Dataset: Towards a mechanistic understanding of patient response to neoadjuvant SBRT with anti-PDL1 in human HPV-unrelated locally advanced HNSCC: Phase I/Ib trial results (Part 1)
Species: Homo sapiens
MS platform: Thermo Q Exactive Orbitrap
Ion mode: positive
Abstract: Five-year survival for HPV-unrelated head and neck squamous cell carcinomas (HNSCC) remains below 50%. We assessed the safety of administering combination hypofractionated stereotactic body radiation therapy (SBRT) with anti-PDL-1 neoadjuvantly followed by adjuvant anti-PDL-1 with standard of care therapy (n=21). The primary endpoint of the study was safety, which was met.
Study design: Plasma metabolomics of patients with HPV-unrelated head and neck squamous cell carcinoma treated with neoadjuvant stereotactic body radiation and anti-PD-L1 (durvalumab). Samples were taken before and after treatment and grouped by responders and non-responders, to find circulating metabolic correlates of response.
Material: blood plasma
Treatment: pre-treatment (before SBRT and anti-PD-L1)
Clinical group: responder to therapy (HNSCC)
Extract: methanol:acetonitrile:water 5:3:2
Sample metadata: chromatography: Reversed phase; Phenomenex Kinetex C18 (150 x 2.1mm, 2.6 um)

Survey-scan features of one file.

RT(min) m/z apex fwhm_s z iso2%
0.83 216.794 7.6e4 2 - -
0.83 169.097 6.7e4 4 - -
0.83 170.045 6.1e4 4 - -
0.83 150.058 5.4e4 3 - -
0.83 128.202 5.4e4 3 - -
0.83 299.079 5.3e4 64 - -
0.83 191.541 5.0e4 3 - -
0.83 195.102 4.7e4 43 - -
0.83 299.258 4.5e4 9 - -
0.83 207.033 4.2e4 16 - -
0.83 153.018 4.1e4 2 - -
0.83 129.843 4.1e4 3 - -
0.83 138.091 3.8e4 22 - -
0.83 91.055 3.8e4 3 - -
0.83 73.029 3.5e4 9 - -
0.83 180.029 3.5e5 4 - -
0.83 372.101 2.6e5 69 - -
0.83 599.057 2.3e5 6 - -
0.83 123.044 2.2e5 7 - -
0.83 198.040 1.6e5 4 - -
0.83 433.978 1.2e5 5 - -
0.83 255.232 1.1e5 67 - -
0.83 807.061 1.1e5 7 - -
0.83 204.087 8.4e4 3 - -
0.83 404.536 8.2e4 4 - -
0.83 225.043 8.2e4 6 - -
0.83 253.066 6.4e4 2 - -
0.83 127.112 6.1e4 3 - -
0.83 128.034 6.1e4 6 - -
0.83 197.005 5.2e4 4 - -
0.83 469.999 5.2e4 7 - -
0.83 137.096 4.8e4 4 - -
0.83 180.065 4.6e4 60 - -
0.83 126.066 4.1e4 50 - -
0.83 128.082 3.9e4 5 - -
0.83 226.055 3.4e4 4 - -
0.83 131.070 3.1e4 8 - -
0.83 460.960 2.9e4 3 - -
0.84 84.021 5.3e4 4 - -
0.84 188.055 3.6e5 4 - -
0.84 787.144 8.9e4 3 - -
0.84 310.017 8.2e4 3 - -
0.84 137.079 5.3e4 7 - -
0.84 500.048 4.8e4 2 - -
0.84 106.050 4.8e4 12 - -
0.85 404.034 2.2e5 4 - -
0.85 212.509 2.0e5 8 2 -
0.85 408.032 8.8e4 8 - -
0.85 601.046 5.6e4 6 - -
0.85 134.045 5.3e4 8 - -
0.85 617.039 5.2e4 7 - -
0.85 131.025 4.9e4 5 - -
0.85 128.062 4.8e4 9 - -
0.85 612.163 4.4e4 14 - -
0.85 127.087 4.4e4 61 - -
0.85 134.109 3.7e4 2 - -
0.85 146.060 2.7e4 4 - -
0.85 324.129 3.1e5 7 1 -
0.85 208.368 8.1e4 4 - -
0.85 211.774 7.7e4 6 - -
0.85 162.058 7.6e4 3 - -
0.85 281.051 6.7e4 12 - -
0.85 166.058 6.2e4 7 - -
0.85 127.075 5.4e4 4 - -
0.85 85.040 4.1e4 52 - -
0.85 150.027 3.5e4 50 - -
0.85 109.065 2.7e4 3 - -
0.86 631.006 1.5e5 5 1 -
0.86 441.978 8.4e4 5 - -
0.86 600.059 7.2e4 6 - -
0.86 411.023 6.7e4 7 - -
0.86 111.092 6.3e4 46 - -
0.86 139.087 5.1e4 13 - -
0.86 210.144 5.1e4 2 - -
0.86 214.004 4.7e4 3 - -
0.86 215.101 4.4e4 6 - -
0.86 357.066 3.5e4 7 - -
0.87 160.060 5.9e4 6 - -
0.87 134.106 5.4e4 9 - -
0.87 213.263 4.9e4 4 - -
0.87 155.082 4.2e4 28 - -
0.87 69.034 4.0e4 9 - -
0.88 538.036 4.6e4 11 - -
0.88 181.122 3.7e4 18 - -
0.88 137.071 3.1e4 9 - -
0.88 232.521 2.0e5 8 - -
0.88 101.035 3.0e4 3 - -
0.89 88.113 2.7e4 2 - -
0.90 127.075 5.2e4 5 - -
0.90 157.086 4.2e4 22 - -
0.90 94.066 3.3e4 6 - -
0.90 110.072 2.7e4 1 - -
0.91 189.087 3.7e4 10 - -
0.91 180.102 3.4e4 4 - -
0.91 167.081 2.8e4 10 - -
0.91 439.984 7.9e4 4 - -
0.91 328.983 7.3e4 8 - -
0.91 329.006 3.6e4 5 - -
0.91 97.065 2.5e4 11 - -
0.92 704.211 4.7e4 19 - -
0.92 406.138 2.9e4 5 - -
0.92 172.206 2.7e4 3 - -
0.92 297.082 3.7e5 69 - -
0.92 177.087 1.5e5 15 - -
0.92 281.008 9.8e4 7 - -
0.92 145.513 9.8e4 8 - -
0.92 261.009 5.4e4 12 - -
0.92 126.091 4.5e4 6 - -
0.92 332.206 4.4e4 7 - -
0.92 130.159 3.9e4 6 - -
0.92 637.016 3.8e4 2 - -
0.92 699.866 3.8e4 7 - -
0.92 140.082 3.6e4 49 - -
0.92 198.992 3.5e4 50 - -
0.92 214.004 3.4e4 2 - -
0.92 112.062 2.7e4 9 - -
0.93 157.021 3.4e5 8 2 -
0.93 423.008 3.3e5 11 1 -
0.93 166.026 2.3e5 6 - -
0.93 262.998 2.0e5 9 - -
0.93 429.025 1.7e5 7 - -
0.93 204.019 1.3e5 6 - -
0.93 189.005 1.2e5 7 - -
0.93 252.972 1.0e5 9 - -
0.93 702.213 9.8e4 30 - -
0.93 154.518 9.7e4 7 - -
0.93 428.978 7.5e4 7 - -
0.93 305.967 7.5e4 11 - -
0.93 583.208 7.5e4 40 - -
0.93 98.072 7.4e4 44 - -
0.93 332.119 6.3e4 38 - -
0.93 256.030 5.9e4 7 - -
0.93 360.150 5.8e4 32 - -
0.93 255.009 5.6e4 5 - -
0.93 391.284 5.2e4 28 - -
0.93 168.123 4.7e4 32 - -
0.93 332.978 4.4e4 11 - -
0.93 684.202 4.3e4 13 - -
0.93 174.113 4.2e4 43 - -
0.93 183.138 4.2e4 53 - -
0.93 174.128 3.9e4 24 - -
0.93 214.122 3.1e4 5 - -
0.93 278.025 3.0e4 3 - -
0.93 304.024 3.0e4 5 - -
0.93 156.138 2.8e4 4 - -
0.93 180.000 3.5e4 5 - -
0.93 224.128 2.6e4 7 - -
0.93 113.108 2.5e4 5 - -
0.94 374.098 2.7e4 4 - -
0.95 745.871 1.9e5 6 - -
0.95 235.003 9.1e4 10 - -
0.95 347.977 2.8e4 4 - -
0.96 276.987 1.0e5 9 - -
0.96 177.534 6.2e4 6 - -
0.96 69.034 4.3e4 47 - -
0.96 138.066 3.2e4 6 - -
0.97 134.018 6.0e4 9 - -
0.97 136.508 5.5e4 6 - -
0.97 143.082 3.1e4 15 - -
0.97 197.985 2.7e4 3 - -
0.97 272.007 1.5e5 9 - -
0.97 162.058 9.0e4 9 - -
0.97 181.026 8.5e4 11 - -
0.97 313.034 5.7e4 13 - -
0.97 319.024 4.4e4 5 - -
0.97 333.013 3.2e4 2 - -
0.97 240.987 3.1e4 10 - -
0.97 307.024 3.1e4 7 - -
0.97 150.077 2.9e4 16 - -
0.98 746.874 4.4e4 4 - -
0.98 168.013 3.6e4 8 - -
0.98 121.040 2.7e4 9 - -
0.98 315.080 2.3e5 9 1 -
0.98 226.084 5.8e4 8 - -
0.98 262.038 4.4e4 7 - -
0.98 281.922 4.0e4 11 - -
0.99 159.065 2.9e4 6 - -
1.00 218.139 8.5e4 12 - -
1.00 828.785 6.4e4 11 - -
1.00 171.076 2.8e4 13 - -
1.03 153.066 3.5e5 7 - -
1.03 84.082 3.3e5 15 - -
1.03 120.024 2.6e5 41 - -
1.03 111.056 1.5e5 67 - -
1.03 171.034 1.3e5 22 - -
1.03 324.217 7.9e4 46 - -
1.03 172.977 7.8e4 36 - -
1.03 83.038 3.3e4 17 - -
1.03 658.224 3.2e4 12 - -
1.03 103.087 3.0e4 3 - -
1.03 243.986 3.0e4 10 - -
1.03 335.977 2.9e4 9 - -
1.03 225.185 2.8e4 10 - -
1.03 297.242 2.7e4 6 - -
1.03 129.102 2.7e4 4 - -
1.03 100.012 2.5e4 4 - -
1.03 109.065 2.3e4 3 - -
1.04 98.513 3.7e5 42 - -
1.04 128.071 3.0e5 69 - -
1.04 130.008 2.8e5 40 - -
1.04 151.035 2.6e5 40 - -
1.04 113.071 2.5e5 63 - -
1.04 123.041 2.1e5 42 - -
1.04 176.013 1.5e5 43 - -
1.04 145.035 1.4e5 42 - -
1.04 172.956 1.2e5 34 - -
1.04 97.992 1.2e5 41 - -
1.04 173.078 8.2e4 41 - -
1.04 244.154 7.9e4 12 - -
1.04 153.998 6.8e4 20 - -
1.04 779.855 6.7e4 10 - -
1.04 194.118 6.7e4 11 - -
1.04 73.533 5.6e4 22 - -
1.04 196.154 4.5e4 25 - -
1.04 178.991 4.4e4 43 - -
1.04 202.029 3.8e4 38 - -
1.04 217.105 3.4e4 19 - -
1.04 141.983 2.7e4 16 - -
1.04 194.081 2.7e4 5 - -
1.04 359.028 2.6e4 8 - -
1.04 212.092 2.3e4 2 - -
1.04 223.988 6.9e4 45 - -
1.04 173.030 6.3e4 43 - -
1.04 127.075 6.3e4 9 - -
1.04 264.180 5.5e4 48 - -
1.04 115.964 5.2e4 47 - -
1.04 125.038 3.8e4 28 - -
1.04 661.840 3.3e4 17 - -
1.04 110.072 3.0e4 6 - -
1.04 185.081 2.9e4 16 - -
1.04 180.990 2.9e4 16 - -
1.04 125.024 2.3e4 7 - -
1.04 165.091 2.3e4 7 - -
1.05 201.037 4.9e4 4 - -
1.05 186.981 2.8e4 12 - -
1.06 116.053 7.8e4 15 - -
1.06 667.176 3.4e4 2 - -
1.07 207.050 5.4e4 6 - -
1.07 189.039 5.0e4 7 - -
1.07 209.154 2.7e4 3 - -
1.07 196.097 2.3e4 5 - -
1.08 229.032 1.2e5 7 - -
1.08 224.076 8.7e4 8 - -
1.08 161.044 4.6e4 8 - -
1.08 166.050 3.1e4 16 - -
1.08 164.071 2.5e4 11 - -
1.08 129.091 2.1e4 3 - -
1.09 117.074 2.3e4 3 - -
1.09 102.536 1.3e5 10 - -
1.09 109.522 3.1e4 6 - -
1.09 159.006 2.5e4 3 - -
1.09 322.077 2.5e4 5 - -
1.10 200.201 2.6e4 6 - -
1.10 204.123 2.5e4 4 - -
1.11 107.086 2.2e4 4 - -
1.12 97.515 2.5e4 7 - -
1.12 133.097 2.3e4 12 - -
1.13 328.102 2.6e5 10 1 -
1.13 148.018 2.3e5 42 - -
1.13 350.084 1.6e5 10 1 -
1.13 508.188 1.4e5 41 - -
1.13 373.160 1.1e5 8 - -
1.13 199.029 8.5e4 27 - -
1.13 195.993 7.8e4 43 - -
1.13 184.986 7.5e4 44 - -
1.13 140.071 6.9e4 46 - -
1.13 150.014 6.8e4 41 - -
1.13 91.028 6.4e4 33 - -
1.13 126.972 5.8e4 43 - -
1.13 167.999 5.2e4 44 - -
1.13 109.023 4.4e4 45 - -
1.13 185.023 3.8e4 9 - -
1.13 101.035 3.2e4 44 - -
1.13 510.185 3.1e4 21 - -
1.13 172.206 3.0e4 5 - -
1.13 371.020 2.9e4 10 - -
1.13 406.138 2.8e4 12 - -
1.13 366.058 2.7e4 7 - -
1.13 190.979 2.5e4 2 - -
1.13 253.216 2.5e4 22 - -
1.13 97.065 2.5e4 5 - -
1.13 187.133 2.5e4 7 - -
1.13 80.949 2.4e4 3 - -
1.13 539.146 2.3e4 2 - -
1.13 102.536 1.3e5 11 - -
1.13 391.108 5.0e4 62 - -
1.13 128.082 3.2e4 34 - -
1.13 180.102 3.0e4 16 - -
1.13 612.162 2.4e4 3 - -
1.13 155.994 2.3e4 3 - -
1.14 172.169 2.2e4 7 - -
1.16 70.030 4.5e4 11 - -
1.16 131.974 1.4e5 42 - -
1.16 102.014 5.6e4 41 - -
1.16 143.082 2.7e4 19 - -
1.16 337.075 2.4e4 2 - -
1.17 434.169 1.2e5 25 - -
1.17 141.051 5.1e4 45 - -
1.17 208.039 3.6e4 12 - -
1.17 103.055 2.8e4 14 - -
1.17 411.093 2.7e4 7 - -
1.17 100.510 2.7e4 17 - -
1.17 594.158 2.5e4 5 - -
1.17 127.059 2.4e4 15 - -
1.17 129.102 2.3e4 4 - -
1.18 131.082 1.1e5 34 - -
1.18 126.103 7.3e4 11 - -
1.18 122.072 4.1e4 61 - -
1.18 123.117 3.8e4 52 - -
1.18 119.082 3.5e4 36 - -
1.18 584.205 4.4e4 48 - -
1.18 112.062 2.5e4 12 - -
1.19 150.077 2.7e4 33 - -
1.20 133.563 6.4e4 12 - -
1.20 157.086 3.6e4 37 - -
1.20 168.016 2.9e4 16 - -
1.20 109.065 2.8e4 4 - -
1.20 237.221 2.6e4 10 - -
1.20 188.128 2.5e4 2 - -
1.21 85.077 2.4e5 43 - -
1.21 87.092 8.6e4 30 - -
1.21 87.056 4.7e4 47 - -
1.21 89.072 3.3e4 32 - -
1.21 101.080 2.6e4 3 - -
1.21 148.097 2.5e4 4 - -
1.21 179.107 2.4e4 7 - -
1.22 595.136 2.4e4 3 - -
1.24 82.538 2.3e5 44 - -
1.24 141.959 1.9e5 42 - -
1.24 70.013 1.1e5 45 - -
1.24 122.055 9.5e4 19 - -
1.24 99.513 8.4e4 43 - -
1.24 113.050 4.7e4 8 - -
1.24 193.065 4.3e4 22 - -
1.24 105.061 4.2e4 9 - -
1.24 120.981 3.5e4 37 - -
1.24 113.108 3.1e4 15 - -
1.24 84.960 4.8e4 29 - -
1.24 208.039 3.1e4 10 - -
1.24 111.969 3.1e4 34 - -
1.24 135.117 2.9e4 22 - -
1.24 103.087 2.8e4 25 - -
1.24 194.081 2.6e4 14 - -
1.24 121.065 2.4e4 4 - -
1.24 154.967 2.3e4 9 - -
1.25 83.537 3.8e4 40 - -
1.25 186.981 3.3e4 26 - -
1.25 102.533 2.8e4 5 - -
1.25 90.977 2.6e4 3 - -
1.25 97.065 2.6e4 16 - -
1.25 165.091 2.2e4 3 - -
1.25 125.108 2.2e4 5 - -
1.26 110.009 3.6e4 39 - -
1.26 435.170 3.4e4 26 - -
1.26 107.071 2.8e4 43 - -
1.26 121.101 2.7e4 19 - -
1.26 225.185 2.6e4 7 - -
1.26 337.075 2.4e4 6 - -
1.26 109.065 2.4e4 6 - -
1.26 82.015 2.0e4 4 - -
1.27 100.076 3.5e5 36 - -
1.27 143.997 2.8e5 40 - -
1.27 146.118 1.3e5 28 - -
1.27 189.043 1.0e5 17 - -
1.27 149.060 8.9e4 24 - -
1.27 209.092 7.5e4 23 - -
1.27 156.042 6.4e4 10 - -
1.27 135.003 5.8e4 15 - -
1.27 122.020 5.8e4 40 - -
1.27 509.189 5.5e4 44 - -
1.27 131.049 4.9e4 20 - -
1.27 102.971 4.8e4 36 - -
1.27 153.033 3.9e4 40 - -
1.27 167.047 3.7e4 21 - -
1.27 113.024 3.4e4 47 - -
1.27 173.066 3.4e4 14 - -
1.27 124.059 3.3e4 43 - -
1.27 214.123 3.2e4 43 - -
1.27 172.206 3.0e4 3 - -
1.27 149.940 2.8e4 13 - -
1.27 301.141 2.8e4 22 - -
1.27 192.065 2.6e4 15 - -
1.27 221.117 2.4e4 3 - -
1.28 221.060 8.1e4 20 - -
1.28 97.040 4.4e4 61 - -
1.28 174.953 3.9e4 18 - -
1.28 130.123 2.8e4 33 - -
1.28 180.102 2.7e4 25 - -
1.28 207.033 2.7e4 3 - -
1.28 88.113 2.7e4 6 - -
1.28 168.102 2.7e4 7 - -
1.28 191.076 2.6e4 2 - -
1.28 201.148 2.6e4 19 - -
1.28 67.055 2.5e4 11 - -
1.29 80.949 3.1e4 11 - -
1.29 179.107 2.7e4 21 - -
1.29 595.136 2.2e4 3 - -
1.30 100.033 4.2e4 39 - -
1.30 381.986 2.3e4 2 - -
1.30 269.247 2.3e4 11 - -
